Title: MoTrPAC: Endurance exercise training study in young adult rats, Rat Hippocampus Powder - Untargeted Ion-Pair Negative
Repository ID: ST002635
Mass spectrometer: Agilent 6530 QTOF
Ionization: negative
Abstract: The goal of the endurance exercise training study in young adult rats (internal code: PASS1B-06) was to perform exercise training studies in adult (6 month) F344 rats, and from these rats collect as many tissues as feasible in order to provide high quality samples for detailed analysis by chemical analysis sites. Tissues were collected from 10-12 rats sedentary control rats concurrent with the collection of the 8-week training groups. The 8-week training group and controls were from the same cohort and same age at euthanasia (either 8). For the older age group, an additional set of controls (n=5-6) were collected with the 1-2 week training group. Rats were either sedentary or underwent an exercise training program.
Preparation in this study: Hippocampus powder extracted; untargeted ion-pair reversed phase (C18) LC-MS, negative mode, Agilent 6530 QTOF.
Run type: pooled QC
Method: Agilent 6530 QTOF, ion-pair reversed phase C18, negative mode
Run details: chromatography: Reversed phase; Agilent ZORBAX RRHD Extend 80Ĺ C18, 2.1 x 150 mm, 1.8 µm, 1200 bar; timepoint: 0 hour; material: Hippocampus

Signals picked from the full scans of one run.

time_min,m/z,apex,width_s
11.29,1104.146,1.8e3,5
11.29,131.944,1.7e3,11
11.29,1168.049,1.3e3,10
11.31,209.004,1.2e3,10
11.34,999.316,1.8e3,7
11.36,401.336,1.3e3,8
11.36,1191.251,1.3e3,6
11.38,1149.975,5.1e3,6
11.38,908.042,1.6e3,8
11.38,886.059,1.4e3,6
11.38,1014.999,1.4e3,5
11.38,892.069,1.2e3,8
11.38,889.026,1.2e3,8
11.39,1184.959,1.2e3,5
11.44,161.913,1.5e3,11
11.44,116.927,1.4e3,6
11.46,100.934,2.6e3,27
11.46,852.085,1.4e3,8
11.46,415.211,1.2e3,7
11.48,830.101,3.0e3,6
11.48,656.826,1.5e3,10
11.51,339.303,1.6e3,8
11.53,399.323,3.1e3,9
11.53,913.914,1.4e3,5
11.53,369.240,1.3e3,9
11.54,372.214,3.9e3,9
11.54,402.297,3.3e3,8
11.56,919.024,1.2e3,8
11.58,612.249,1.2e3,7
11.66,477.185,3.3e3,6
11.68,168.990,3.2e3,7
11.68,316.921,2.1e3,45
11.69,259.001,1.8e3,15
11.73,511.015,1.2e3,13
11.76,201.022,2.0e3,5
11.81,357.312,1.7e3,7
11.87,180.990,1.4e3,13
11.89,339.303,3.9e3,8
11.91,339.301,4.5e3,14
11.91,244.986,3.0e3,10
11.92,377.191,1.2e3,11
11.97,911.764,2.2e3,35
11.97,343.260,2.2e3,7
11.97,611.145,1.2e3,6
12.01,1081.718,1.8e3,21
12.01,509.190,1.7e3,12
12.07,656.832,2.5e3,31
12.07,826.786,2.2e3,29
12.09,571.855,1.9e3,39
12.09,357.312,1.8e3,11
12.11,741.809,2.4e3,37
12.12,432.272,3.9e3,8
12.12,1141.342,3.4e3,6
12.12,836.149,1.5e3,6
12.14,1163.323,2.5e3,5
12.14,401.899,2.0e3,44
12.14,486.876,1.9e3,41
12.14,996.741,1.8e3,32
12.14,1166.695,1.8e3,27
12.17,100.934,1.8e3,8
12.19,390.001,1.7e3,6
12.19,593.020,1.3e3,15
12.21,469.029,2.9e3,11
12.21,387.027,2.6e3,11
12.21,305.023,1.5e3,10
12.21,383.291,1.2e3,11
12.22,627.019,2.4e3,11
12.24,463.012,5.3e3,13
12.24,505.002,3.3e3,16
12.24,217.003,2.8e3,11
12.24,587.004,2.7e3,12
12.24,545.016,2.7e3,11
12.24,383.984,1.9e3,10
12.24,143.992,1.9e3,8
12.24,141.017,1.8e3,8
12.24,589.979,1.6e3,16
12.24,510.950,1.5e3,6
12.24,301.980,1.4e3,8
12.24,629.990,1.3e3,11
12.24,340.996,1.3e3,14
12.26,381.010,4.4e3,11
12.26,225.927,3.2e3,15
12.26,507.975,2.5e3,12
12.26,389.241,2.4e3,9
12.26,422.998,2.2e3,14
12.26,299.007,2.1e3,8
12.26,425.973,1.9e3,11
12.26,374.993,1.5e3,8
12.26,703.005,1.5e3,8
12.26,583.962,1.3e3,11
12.26,621.001,1.3e3,19
12.27,539.001,2.9e3,7
12.27,547.991,2.0e3,11
12.27,498.985,1.9e3,8
12.27,580.989,1.8e3,8
12.27,662.991,1.6e3,13
12.27,501.960,1.6e3,6
12.27,623.977,1.5e3,6
12.27,119.036,1.4e3,10
12.27,671.981,1.4e3,18
12.27,665.963,1.3e3,12
12.27,541.973,1.2e3,7
12.27,669.009,1.2e3,20
12.29,465.987,2.7e3,10
12.29,430.329,2.3e3,13
12.29,456.997,1.9e3,8
12.31,262.977,1.7e3,10
12.31,468.962,1.6e3,12
12.31,219.978,1.5e3,13
12.31,427.354,1.4e3,12
12.32,380.280,1.2e3,9
12.46,414.261,4.3e3,6
12.49,924.126,1.5e3,10
12.49,581.006,1.2e3,8
12.51,486.875,1.6e3,11
12.64,650.815,1.3e3,14
12.66,390.002,1.4e3,9
12.66,512.269,1.3e3,8
12.67,484.374,1.6e3,8
12.76,635.039,1.2e3,13
12.77,511.018,1.8e3,10
12.77,675.038,1.3e3,8
12.81,689.038,1.3e3,12
12.81,693.037,1.3e3,7
12.82,474.234,1.4e3,8
12.82,691.041,1.3e3,15
12.82,591.036,1.2e3,21
12.82,573.038,1.2e3,13
12.84,545.025,1.3e3,25
12.87,759.032,1.6e3,14
12.87,425.337,1.5e3,9
12.87,671.041,1.2e3,15
12.89,431.287,1.4e3,6
12.89,603.041,1.3e3,10
12.92,733.044,1.4e3,7
12.92,717.035,1.2e3,10
12.92,803.028,1.2e3,14
12.94,401.339,2.0e3,5
12.94,390.001,1.7e3,42
12.94,699.035,1.7e3,16
12.94,645.030,1.6e3,7
12.94,519.021,1.6e3,24
12.94,511.024,1.6e3,9
12.94,691.031,1.3e3,13
12.96,675.035,1.7e3,12
12.96,623.032,1.6e3,5
12.96,605.046,1.5e3,8
12.96,557.032,1.3e3,13
12.96,599.020,1.3e3,11
12.96,833.040,1.2e3,11
12.97,663.024,1.7e3,16
12.97,651.039,1.6e3,14
12.97,629.028,1.5e3,8
12.97,649.043,1.4e3,11
12.97,653.041,1.4e3,17
12.97,569.038,1.3e3,9
12.97,533.032,1.2e3,9
12.97,547.031,1.2e3,14
12.99,631.026,1.7e3,14
12.99,671.032,1.5e3,6
12.99,563.021,1.3e3,26
12.99,621.034,1.2e3,23
13.01,633.042,2.0e3,11
13.01,603.040,1.6e3,5
13.01,555.353,1.5e3,7
13.01,428.275,1.3e3,8
13.01,827.046,1.2e3,12
13.02,558.329,3.2e3,7
13.02,779.039,1.5e3,6
13.02,685.032,1.5e3,10
13.02,505.007,1.3e3,14
13.02,781.037,1.3e3,19
13.02,567.028,1.3e3,4
13.04,511.018,1.6e3,8
13.04,637.031,1.5e3,29
13.04,653.028,1.3e3,12
13.04,597.027,1.2e3,17
13.06,721.033,2.1e3,12
13.06,835.042,1.4e3,6
13.07,775.049,2.0e3,13
13.07,565.037,1.6e3,5
13.07,559.024,1.6e3,8
13.09,645.035,1.9e3,11
13.09,537.021,1.6e3,26
13.09,709.042,1.4e3,6
13.09,499.017,1.3e3,12
13.09,573.023,1.2e3,13
13.11,401.338,2.7e3,5
13.11,601.034,1.9e3,10
13.11,143.108,1.6e3,6
13.11,849.054,1.3e3,16
13.11,835.033,1.3e3,18
13.12,653.042,2.2e3,4
13.12,579.027,2.1e3,14
13.12,251.096,1.9e3,5
13.12,385.271,1.7e3,5
13.12,713.031,1.6e3,5
13.12,615.023,1.6e3,5
13.12,631.022,1.6e3,7
13.12,781.054,1.5e3,7
13.12,834.044,1.4e3,7
13.12,571.040,1.4e3,4
13.12,829.054,1.3e3,13
13.12,698.043,1.2e3,16
13.14,681.024,2.1e3,10
13.14,669.033,2.0e3,29
13.14,719.039,2.0e3,18
13.14,575.031,1.6e3,24
13.14,718.056,1.4e3,7
13.14,545.028,1.4e3,7
13.14,887.049,1.4e3,17
13.14,543.029,1.3e3,30
13.16,693.027,1.9e3,10
13.16,457.182,1.6e3,6
13.16,861.051,1.4e3,7
13.16,555.024,1.3e3,24
13.16,474.982,1.3e3,55
13.16,774.050,1.3e3,5
13.17,293.176,5.6e3,6
13.17,375.180,2.9e3,7
13.17,609.037,2.0e3,21
13.17,777.036,1.9e3,9
13.17,660.042,1.3e3,11
13.17,622.041,1.2e3,25
13.17,772.061,1.2e3,6
13.19,378.154,3.5e3,7
13.19,551.028,2.5e3,51
13.19,721.041,2.1e3,10
13.19,683.042,2.0e3,12
13.19,803.036,1.8e3,8
13.19,591.035,1.8e3,19
13.19,623.039,1.8e3,19
13.19,747.030,1.5e3,12
13.19,585.027,1.4e3,21
13.19,820.054,1.4e3,9
13.19,875.058,1.3e3,6
13.21,639.035,2.1e3,28
13.21,763.044,2.0e3,12
13.21,637.033,1.9e3,7
13.21,699.037,1.7e3,18
13.21,855.044,1.7e3,24
13.21,865.050,1.6e3,16
13.21,911.059,1.5e3,12
13.22,753.040,2.2e3,21
13.22,797.047,2.1e3,13
13.22,733.032,2.0e3,7
13.22,657.041,1.9e3,6
13.22,863.048,1.7e3,18
13.22,765.044,1.7e3,15
13.22,684.055,1.4e3,14
13.22,706.042,1.3e3,20
13.22,513.023,1.3e3,15
13.22,945.063,1.2e3,8
13.22,515.030,1.2e3,9
13.24,701.040,2.4e3,4
13.24,703.044,2.3e3,29
13.24,641.039,2.3e3,34
13.24,755.033,2.2e3,10
13.24,593.028,2.1e3,42
13.24,813.043,1.9e3,16
13.24,629.037,1.9e3,17
13.24,839.045,1.8e3,21
13.24,859.045,1.5e3,18
13.24,596.024,1.5e3,10
13.24,877.048,1.4e3,12
13.24,527.011,1.3e3,13
13.24,808.040,1.2e3,7
13.24,680.038,1.2e3,13
13.24,561.031,1.2e3,6
13.26,619.031,2.2e3,21
13.26,554.009,1.7e3,40
13.26,953.054,1.6e3,10
13.26,875.045,1.6e3,16
13.26,529.027,1.6e3,9
13.26,885.043,1.6e3,15
13.26,527.019,1.4e3,12
13.27,601.027,2.6e3,33
13.27,607.032,2.2e3,46
13.27,847.046,2.0e3,18
13.27,583.029,2.0e3,31
13.27,595.031,2.0e3,61
13.27,511.024,1.9e3,13
13.27,621.040,1.8e3,15
13.27,573.030,1.5e3,11
13.27,535.021,1.4e3,31
13.27,533.030,1.4e3,13
13.27,963.058,1.2e3,17
13.29,725.039,2.3e3,23
13.29,625.035,2.1e3,21
13.29,511.019,1.9e3,15
13.29,555.011,1.9e3,15
13.29,857.044,1.8e3,14
13.29,752.041,1.4e3,18
13.29,927.052,1.3e3,27
13.29,762.046,1.2e3,8
13.31,685.030,2.5e3,10
13.31,569.027,2.2e3,25
13.31,599.024,2.0e3,19
13.31,591.027,1.7e3,17
13.31,857.056,1.6e3,14
13.31,559.020,1.6e3,22
13.31,519.024,1.5e3,13
13.31,632.023,1.3e3,7
13.31,937.048,1.2e3,17
13.31,612.040,1.2e3,7
13.32,633.034,3.5e3,30
13.32,817.048,2.5e3,12
13.32,723.039,2.3e3,31
13.32,615.030,2.1e3,16
13.32,722.055,2.0e3,6
13.32,597.025,1.9e3,6
13.32,893.057,1.8e3,51
13.32,704.039,1.8e3,19
13.32,143.992,1.8e3,45
13.32,547.022,1.6e3,22
13.32,802.042,1.4e3,14
13.32,554.016,1.3e3,15
13.32,513.996,1.3e3,16
13.32,850.043,1.2e3,7
13.32,610.023,1.2e3,10
13.34,707.038,2.9e3,40
13.34,645.031,2.6e3,41
13.34,671.041,2.5e3,39
13.34,849.052,1.8e3,9
13.34,571.028,1.4e3,11
13.34,909.049,1.4e3,21
13.34,854.060,1.2e3,15
13.36,619.024,3.0e3,21
13.36,681.030,2.7e3,52
13.36,719.048,2.6e3,7
13.36,705.042,2.4e3,26
13.36,825.040,2.3e3,18
13.36,861.056,2.3e3,38
13.36,629.028,2.3e3,12
13.36,839.053,2.1e3,10
13.36,561.025,1.8e3,8
13.36,161.913,1.6e3,13
13.36,899.047,1.6e3,9
13.36,742.045,1.6e3,21
13.36,402.297,1.4e3,36
13.36,664.038,1.4e3,16
13.36,644.031,1.3e3,7
13.36,676.040,1.3e3,20
13.36,491.002,1.2e3,21
13.36,588.036,1.2e3,6
13.37,657.033,2.8e3,18
13.37,621.028,2.7e3,26
13.37,783.054,2.5e3,16
13.37,797.038,2.5e3,27
13.37,639.027,2.1e3,7
13.37,609.034,2.1e3,11
13.37,869.049,2.0e3,23
13.37,851.044,2.0e3,28
13.37,585.021,1.9e3,30
13.37,692.044,1.7e3,32
13.37,507.013,1.4e3,16
13.37,842.048,1.4e3,12
13.37,748.061,1.3e3,10
13.37,790.044,1.3e3,8
13.37,915.054,1.3e3,25
13.37,636.026,1.3e3,5
13.39,753.041,2.7e3,7
13.39,847.059,2.5e3,10
13.39,827.052,2.5e3,36
13.39,689.045,2.3e3,10
13.39,635.032,2.2e3,25
13.39,593.025,2.1e3,22
13.39,563.021,2.0e3,24
13.39,887.052,1.8e3,13
13.39,537.020,1.8e3,16
13.39,907.057,1.6e3,51
13.39,684.040,1.4e3,14
13.39,557.011,1.4e3,4
13.39,818.043,1.3e3,8
13.39,541.026,1.2e3,12
13.40,619.031,2.4e3,6
13.40,469.029,2.2e3,72
13.40,569.019,2.1e3,17
13.40,895.060,1.9e3,22
13.40,899.062,1.9e3,36
13.40,881.060,1.8e3,8
13.40,883.056,1.8e3,36
13.40,885.063,1.8e3,32
13.40,690.044,1.8e3,32
13.40,718.046,1.7e3,7
13.40,617.031,1.6e3,31
13.40,63.993,1.5e3,11
13.40,742.036,1.5e3,10
13.40,931.060,1.4e3,24
13.40,618.024,1.3e3,10
13.40,961.059,1.2e3,12
13.40,515.020,1.2e3,22
13.42,825.049,3.3e3,35
13.42,747.041,3.2e3,48
13.42,735.042,2.8e3,40
13.42,657.039,2.7e3,17
13.42,647.036,2.6e3,23
13.42,781.045,2.5e3,23
13.42,703.038,2.5e3,16
13.42,449.149,2.3e3,5
